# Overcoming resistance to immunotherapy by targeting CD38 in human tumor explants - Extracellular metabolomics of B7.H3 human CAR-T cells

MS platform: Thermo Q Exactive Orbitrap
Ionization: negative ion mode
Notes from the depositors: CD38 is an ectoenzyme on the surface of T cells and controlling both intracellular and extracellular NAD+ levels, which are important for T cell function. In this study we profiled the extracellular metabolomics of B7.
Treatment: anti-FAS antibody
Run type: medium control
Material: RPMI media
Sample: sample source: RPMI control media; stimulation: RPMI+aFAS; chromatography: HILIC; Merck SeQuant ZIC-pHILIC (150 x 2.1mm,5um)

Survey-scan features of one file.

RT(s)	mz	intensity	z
323	263.051	3.8e5	-
324	110.024	1.2e6	-
324	189.057	1.1e6	-
324	172.080	3.4e5	-
324	299.041	3.0e5	-
324	236.032	2.9e5	-
324	129.038	2.6e5	-
324	197.056	2.3e5	-
325	359.062	2.6e6	1
325	130.102	6.5e5	-
325	99.008	6.3e5	-
325	137.024	5.4e5	-
325	327.984	5.0e5	-
325	190.051	3.9e5	-
325	152.035	3.5e5	-
325	356.079	2.7e5	-
325	329.981	2.7e5	-
325	406.958	2.5e5	-
325	357.093	2.4e5	-
325	327.100	2.4e5	-
327	302.068	1.7e6	-
327	216.087	1.5e6	-
327	130.080	1.4e6	-
327	183.006	7.5e5	-
327	448.162	6.8e5	-
327	123.902	5.3e5	-
327	150.023	5.1e5	-
327	414.086	4.6e5	-
327	198.113	4.3e5	-
327	200.092	3.6e5	-
327	289.056	3.4e5	-
327	84.045	3.4e5	-
327	142.087	3.3e5	-
327	288.107	3.2e5	-
327	232.134	3.1e5	-
327	461.073	2.9e5	-
327	390.130	2.8e5	-
327	321.063	2.3e5	-
328	131.084	2.0e6	-
328	278.124	1.5e6	-
328	130.047	1.1e6	-
328	130.095	1.0e6	-
328	111.008	8.7e5	-
328	165.040	6.5e5	-
328	347.042	4.9e5	-
328	173.026	4.8e5	-
328	225.051	4.7e5	-
328	301.072	4.5e5	-
328	238.127	4.5e5	-
328	207.077	3.5e5	-
328	317.101	3.0e5	-
328	215.082	3.0e5	-
328	329.051	3.0e5	-
328	332.079	2.9e5	-
328	371.062	2.8e5	-
329	130.094	1.9e6	-
329	250.007	1.0e6	-
329	130.079	7.1e5	-
329	139.051	5.3e5	-
329	170.118	3.2e5	-
329	339.083	2.9e5	-
329	188.056	2.7e5	-
330	413.083	1.9e6	-
330	328.980	1.8e6	-
330	170.997	4.4e5	-
330	199.153	3.6e5	-
330	132.868	2.6e5	-
331	103.015	1.5e6	-
331	170.079	1.2e6	-
331	98.024	1.0e6	-
331	158.082	9.8e5	-
331	136.101	8.1e5	-
331	390.157	4.2e5	-
331	240.028	4.2e5	-
331	218.066	4.1e5	-
331	323.156	3.6e5	-
331	303.071	3.1e5	-
331	174.954	2.4e5	-
332	154.947	1.0e6	-
332	357.046	4.3e5	-
332	254.061	2.7e5	-
332	276.044	2.5e5	-
332	125.996	2.5e5	-
333	283.163	1.2e6	-
333	130.076	6.3e5	-
333	130.098	6.0e5	-
333	130.097	5.8e5	-
333	214.108	2.4e5	-
335	263.022	2.6e6	-
335	224.093	1.9e6	1
335	244.063	1.7e6	-
335	257.030	9.3e5	-
335	115.020	8.8e5	-
335	194.905	8.7e5	-
335	217.052	7.0e5	-
335	144.030	6.5e5	-
335	130.071	6.4e5	-
335	463.035	5.6e5	-
335	180.103	5.4e5	-
335	188.092	3.8e5	-
